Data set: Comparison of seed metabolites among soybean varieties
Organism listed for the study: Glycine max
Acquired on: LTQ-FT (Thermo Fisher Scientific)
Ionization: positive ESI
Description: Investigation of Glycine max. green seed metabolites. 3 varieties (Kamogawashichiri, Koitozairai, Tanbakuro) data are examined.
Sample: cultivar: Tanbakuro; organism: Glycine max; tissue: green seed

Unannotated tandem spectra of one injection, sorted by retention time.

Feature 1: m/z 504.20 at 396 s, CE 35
High [> 30 %]:
162.04
Mid [5–30 %]:
144.08

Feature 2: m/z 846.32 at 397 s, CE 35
High [> 30 %]:
503.79
Mid [5–30 %]:
772.07 / 305.06
Low [≤ 5 %]:
325.19

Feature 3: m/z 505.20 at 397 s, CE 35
High [> 30 %]:
162.10
Low [≤ 5 %]:
163.09 / 144.06

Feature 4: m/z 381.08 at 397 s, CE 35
High [> 30 %]:
312.03
Mid [5–30 %]:
313.99 / 313.08
Low [≤ 5 %]:
219.05 / 201.12

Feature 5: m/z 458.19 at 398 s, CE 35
High [> 30 %]:
439.33 / 423.45 / 421.33 / 343.08 / 325.15 / 296.13 / 285.38 / 277.55 / 162.33
Mid [5–30 %]:
441.25 / 286.62 / 281.19 / 188.83 / 133.08

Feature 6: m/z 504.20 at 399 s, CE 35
High [> 30 %]:
162.05
Low [≤ 5 %]:
144.17

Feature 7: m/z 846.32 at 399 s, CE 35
High [> 30 %]:
713.18 / 503.73
Mid [5–30 %]:
811.16 / 542.88 / 504.49

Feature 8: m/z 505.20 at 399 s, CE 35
High [> 30 %]:
162.11
Mid [5–30 %]:
144.17
Low [≤ 5 %]:
163.10

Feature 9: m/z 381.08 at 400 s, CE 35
High [> 30 %]:
311.93
Mid [5–30 %]:
314.12 / 312.98
Low [≤ 5 %]:
219.13 / 201.08

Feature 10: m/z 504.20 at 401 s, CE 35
High [> 30 %]:
162.06
Low [≤ 5 %]:
144.17

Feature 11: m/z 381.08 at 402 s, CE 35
High [> 30 %]:
311.96
Mid [5–30 %]:
314.04 / 312.99
Low [≤ 5 %]:
219.15 / 201.11

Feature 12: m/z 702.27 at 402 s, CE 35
High [> 30 %]:
522.51 / 504.43 / 432.46 / 360.29 / 359.41 / 324.91
Mid [5–30 %]:
375.33 / 342.77 / 302.07 / 197.90
Low [≤ 5 %]:
361.02

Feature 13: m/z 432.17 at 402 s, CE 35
High [> 30 %]:
324.90 / 288.91 / 269.99 / 251.99
Mid [5–30 %]:
414.15 / 342.86 / 324.28 / 306.58 / 276.82 / 258.92 / 163.01 / 145.12 / 127.13
Low [≤ 5 %]:
307.21 / 271.10 / 261.22 / 252.88 / 246.89

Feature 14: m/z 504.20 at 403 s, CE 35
High [> 30 %]:
162.04
Low [≤ 5 %]:
144.09

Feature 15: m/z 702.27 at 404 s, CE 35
High [> 30 %]:
570.50 / 530.07 / 522.72 / 504.71 / 360.66 / 359.65 / 342.94 / 324.82
Mid [5–30 %]:
522.05 / 361.37
Low [≤ 5 %]:
431.22

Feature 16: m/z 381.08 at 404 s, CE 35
High [> 30 %]:
311.96
Mid [5–30 %]:
313.98 / 313.03 / 219.16 / 201.08

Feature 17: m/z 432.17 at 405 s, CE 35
High [> 30 %]:
324.89 / 288.97 / 270.00 / 252.08
Mid [5–30 %]:
413.94 / 342.75 / 307.04 / 258.91 / 163.06 / 145.03 / 127.09
Low [≤ 5 %]:
326.10 / 306.31 / 288.28 / 276.93 / 271.03

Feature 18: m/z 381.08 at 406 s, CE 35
High [> 30 %]:
311.99
Mid [5–30 %]:
314.06 / 312.98
Low [≤ 5 %]:
219.13 / 201.08

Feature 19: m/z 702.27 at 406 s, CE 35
High [> 30 %]:
360.22
Mid [5–30 %]:
683.44 / 631.57 / 593.24 / 522.54 / 504.52 / 377.12 / 361.35 / 358.28 / 346.96 / 342.98 / 325.15 / 324.46 / 316.38 / 253.22
Low [≤ 5 %]:
594.58 / 539.32

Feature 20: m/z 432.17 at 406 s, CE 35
High [> 30 %]:
325.23 / 324.59 / 288.92 / 269.98 / 252.09
Mid [5–30 %]:
413.68 / 342.73 / 307.00 / 276.46 / 271.04 / 259.05 / 163.02 / 145.04 / 127.09
Low [≤ 5 %]:
414.48 / 260.28 / 258.44 / 253.21 / 211.15

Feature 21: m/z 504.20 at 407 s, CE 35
High [> 30 %]:
162.21
Mid [5–30 %]:
161.16 / 144.16

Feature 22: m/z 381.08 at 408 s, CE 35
High [> 30 %]:
312.00
Mid [5–30 %]:
314.09 / 313.02 / 311.08
Low [≤ 5 %]:
219.16 / 201.07

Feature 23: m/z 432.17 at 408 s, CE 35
High [> 30 %]:
325.00 / 288.97 / 270.00 / 251.98
Mid [5–30 %]:
414.10 / 342.92 / 324.32 / 306.97 / 271.05 / 258.93 / 162.96 / 145.03 / 127.12
Low [≤ 5 %]:
276.70 / 260.17 / 253.07 / 247.16

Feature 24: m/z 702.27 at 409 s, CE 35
High [> 30 %]:
522.91 / 360.14 / 359.34 / 325.19
Mid [5–30 %]:
683.31 / 668.37 / 561.47 / 504.17 / 433.24 / 376.01 / 375.34 / 374.53 / 366.67 / 361.11 / 358.17 / 344.07 / 342.81 / 289.24 / 259.01
Low [≤ 5 %]:
621.13 / 491.24

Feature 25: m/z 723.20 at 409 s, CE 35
High [> 30 %]:
381.12
Mid [5–30 %]:
358.38
Low [≤ 5 %]:
602.74 / 601.38 / 560.32 / 501.19 / 250.17 / 247.31 / 219.28

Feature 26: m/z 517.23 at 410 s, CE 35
High [> 30 %]:
175.10
Mid [5–30 %]:
174.05

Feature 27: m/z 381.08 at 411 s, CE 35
High [> 30 %]:
311.97
Mid [5–30 %]:
314.10 / 312.99
Low [≤ 5 %]:
175.13

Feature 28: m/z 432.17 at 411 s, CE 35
High [> 30 %]:
324.96 / 289.00 / 270.09 / 252.02
Mid [5–30 %]:
415.32 / 414.43 / 373.43 / 372.35 / 342.86 / 326.02 / 324.32 / 306.90 / 276.91 / 271.20 / 259.30 / 258.59 / 253.08 / 225.32 / 162.99 / 145.06 / 127.09
Low [≤ 5 %]:
422.61

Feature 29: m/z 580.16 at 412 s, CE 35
High [> 30 %]:
238.12
Low [≤ 5 %]:
550.39 / 549.64 / 406.08 / 367.28 / 290.16 / 221.12 / 202.21

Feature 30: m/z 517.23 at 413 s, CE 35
High [> 30 %]:
174.09
Mid [5–30 %]:
175.16
Low [≤ 5 %]:
499.35

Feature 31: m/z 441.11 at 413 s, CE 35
High [> 30 %]:
312.10
Mid [5–30 %]:
313.20
Low [≤ 5 %]:
423.14

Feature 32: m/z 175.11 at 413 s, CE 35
High [> 30 %]:
129.08 / 128.11 / 112.06
Mid [5–30 %]:
157.10
Low [≤ 5 %]:
158.11 / 130.11 / 113.10

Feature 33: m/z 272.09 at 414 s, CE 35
High [> 30 %]:
254.11 / 226.08 / 156.12
Mid [5–30 %]:
255.17 / 227.22 / 210.17 / 183.22 / 157.12 / 110.09
Low [≤ 5 %]:
261.60 / 253.10 / 236.12 / 168.10 / 158.14

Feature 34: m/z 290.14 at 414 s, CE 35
High [> 30 %]:
161.12
Mid [5–30 %]:
272.26 / 175.12 / 162.09 / 143.06
Low [≤ 5 %]:
201.12 / 90.10

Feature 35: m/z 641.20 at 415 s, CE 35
High [> 30 %]:
512.20 / 383.14
Mid [5–30 %]:
623.28 / 513.19 / 384.23
Low [≤ 5 %]:
624.37 / 552.17 / 494.17 / 423.19

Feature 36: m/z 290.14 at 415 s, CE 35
High [> 30 %]:
161.10
Mid [5–30 %]:
272.15 / 201.18 / 175.11 / 162.15 / 143.13
Low [≤ 5 %]:
273.15 / 90.14

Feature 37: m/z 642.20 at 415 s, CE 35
High [> 30 %]:
512.14 / 383.15
Mid [5–30 %]:
623.20 / 514.15 / 513.15 / 385.25 / 384.17
Low [≤ 5 %]:
624.20 / 494.28 / 423.21

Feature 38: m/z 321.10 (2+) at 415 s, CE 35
High [> 30 %]:
512.23 / 383.16 / 312.55 / 256.78 / 193.19 / 130.03
Mid [5–30 %]:
552.30 / 513.13 / 423.05 / 385.19 / 384.20 / 313.23 / 304.25 / 303.37 / 302.16 / 289.80 / 280.67 / 257.79 / 247.65 / 191.12 / 176.03 / 158.11

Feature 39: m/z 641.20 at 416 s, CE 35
High [> 30 %]:
512.18 / 383.17
Mid [5–30 %]:
623.21 / 513.26 / 384.16
Low [≤ 5 %]:
624.16 / 552.18 / 494.26 / 423.25

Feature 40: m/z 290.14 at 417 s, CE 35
High [> 30 %]:
161.19
Mid [5–30 %]:
272.18 / 175.17 / 162.12 / 143.14
Low [≤ 5 %]:
201.12 / 90.07

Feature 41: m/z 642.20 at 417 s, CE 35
High [> 30 %]:
512.19 / 383.20
Mid [5–30 %]:
623.20 / 514.29 / 513.22 / 385.28 / 384.22
Low [≤ 5 %]:
624.33 / 494.30 / 423.25

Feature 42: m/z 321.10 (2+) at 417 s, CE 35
High [> 30 %]:
193.07
Mid [5–30 %]:
512.16 / 383.18 / 312.66 / 304.23 / 289.60 / 257.41 / 256.59 / 232.99 / 176.19 / 158.13 / 130.10
Low [≤ 5 %]:
552.08 / 423.23 / 384.24 / 247.78 / 191.22 / 175.13

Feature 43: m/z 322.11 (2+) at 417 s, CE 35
High [> 30 %]:
193.06
Mid [5–30 %]:
512.20 / 383.16 / 312.52 / 304.18 / 256.71 / 194.10 / 176.11 / 130.06
Low [≤ 5 %]:
513.25 / 289.88 / 233.05 / 175.21 / 158.03

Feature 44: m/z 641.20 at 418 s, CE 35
High [> 30 %]:
512.19 / 383.21
Mid [5–30 %]:
623.20 / 513.23 / 494.34 / 384.27
Low [≤ 5 %]:
624.36 / 552.19 / 423.19 / 225.07

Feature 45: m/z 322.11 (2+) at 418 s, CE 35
High [> 30 %]:
193.13
Mid [5–30 %]:
383.14 / 304.17 / 256.79 / 194.18 / 176.07 / 158.06 / 130.03
Low [≤ 5 %]:
512.30 / 312.52 / 289.82 / 233.11 / 175.12

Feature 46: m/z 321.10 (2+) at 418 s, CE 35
High [> 30 %]:
193.06
Mid [5–30 %]:
383.24 / 304.15 / 256.60 / 176.11 / 158.07 / 130.08
Low [≤ 5 %]:
512.23 / 312.65 / 257.45 / 233.08 / 175.08

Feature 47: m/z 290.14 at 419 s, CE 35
High [> 30 %]:
161.09
Mid [5–30 %]:
272.21 / 201.10 / 175.13 / 162.20 / 143.19
Low [≤ 5 %]:
90.15

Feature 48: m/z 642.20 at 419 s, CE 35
High [> 30 %]:
512.19 / 383.20
Mid [5–30 %]:
623.21 / 514.26 / 513.24 / 494.30 / 385.26 / 384.15
Low [≤ 5 %]:
624.25 / 552.26 / 423.15

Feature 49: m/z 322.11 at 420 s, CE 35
High [> 30 %]:
193.07
Mid [5–30 %]:
304.08 / 194.14 / 176.09 / 157.98
Low [≤ 5 %]:
312.58 / 256.74 / 233.07 / 175.20 / 130.11

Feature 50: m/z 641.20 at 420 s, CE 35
High [> 30 %]:
512.20 / 383.18
Mid [5–30 %]:
623.20 / 513.17 / 494.26 / 384.19
Low [≤ 5 %]:
624.22 / 552.20 / 423.13

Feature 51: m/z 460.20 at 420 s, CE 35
High [> 30 %]:
324.82 / 297.90 / 288.84 / 280.02
Mid [5–30 %]:
361.19 / 345.24 / 342.78 / 306.84 / 281.01 / 258.61 / 245.34 / 163.02 / 145.06
Low [≤ 5 %]:
443.19 / 442.32 / 441.14 / 424.39 / 356.14 / 325.96 / 268.97 / 241.16 / 239.40

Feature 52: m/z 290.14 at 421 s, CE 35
High [> 30 %]:
161.09
Mid [5–30 %]:
272.21 / 201.05 / 175.17 / 162.18 / 143.19
Low [≤ 5 %]:
273.19 / 90.16

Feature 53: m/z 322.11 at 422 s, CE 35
High [> 30 %]:
193.05
Mid [5–30 %]:
304.11 / 194.12 / 176.11 / 158.07
Low [≤ 5 %]:
256.74 / 233.13 / 175.09

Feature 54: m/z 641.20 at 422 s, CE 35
High [> 30 %]:
512.18 / 383.17
Mid [5–30 %]:
623.19 / 513.28 / 494.24 / 384.16
Low [≤ 5 %]:
624.17 / 423.18

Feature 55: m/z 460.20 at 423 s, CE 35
High [> 30 %]:
324.89 / 297.80 / 279.99 / 268.99
Mid [5–30 %]:
442.27 / 441.27 / 440.11 / 423.33 / 361.32 / 345.17 / 342.84 / 327.10 / 307.05 / 289.05 / 277.03 / 258.88 / 246.16 / 245.10 / 163.12 / 145.03
Low [≤ 5 %]:
363.90 / 353.31

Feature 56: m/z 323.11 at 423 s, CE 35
High [> 30 %]:
193.10
Mid [5–30 %]:
304.20 / 194.05 / 176.09 / 158.16
Low [≤ 5 %]:
233.20 / 195.17 / 175.08

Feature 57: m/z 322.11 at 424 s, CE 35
High [> 30 %]:
193.05
Mid [5–30 %]:
304.27 / 194.14 / 176.09 / 158.02
Low [≤ 5 %]:
256.84 / 233.09 / 175.12 / 130.02

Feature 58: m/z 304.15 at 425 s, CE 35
High [> 30 %]:
175.20
Mid [5–30 %]:
286.16 / 215.19 / 176.24
Low [≤ 5 %]:
157.18

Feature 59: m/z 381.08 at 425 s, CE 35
High [> 30 %]:
311.95
Mid [5–30 %]:
314.06 / 312.99
Low [≤ 5 %]:
201.04

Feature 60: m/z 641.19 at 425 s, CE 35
High [> 30 %]:
512.12 / 383.19
Mid [5–30 %]:
623.26 / 513.25 / 384.25
Low [≤ 5 %]:
624.36 / 494.18 / 423.27 / 225.16

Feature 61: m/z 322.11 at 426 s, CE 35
High [> 30 %]:
193.06
Mid [5–30 %]:
194.08 / 176.16 / 158.12
Low [≤ 5 %]:
304.14 / 256.68 / 233.18 / 175.02

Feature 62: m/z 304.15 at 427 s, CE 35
High [> 30 %]:
175.11
Mid [5–30 %]:
286.26 / 215.17 / 176.12
Low [≤ 5 %]:
157.15

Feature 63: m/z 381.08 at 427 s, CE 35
High [> 30 %]:
311.96
Mid [5–30 %]:
313.99 / 313.00
Low [≤ 5 %]:
219.09 / 201.06
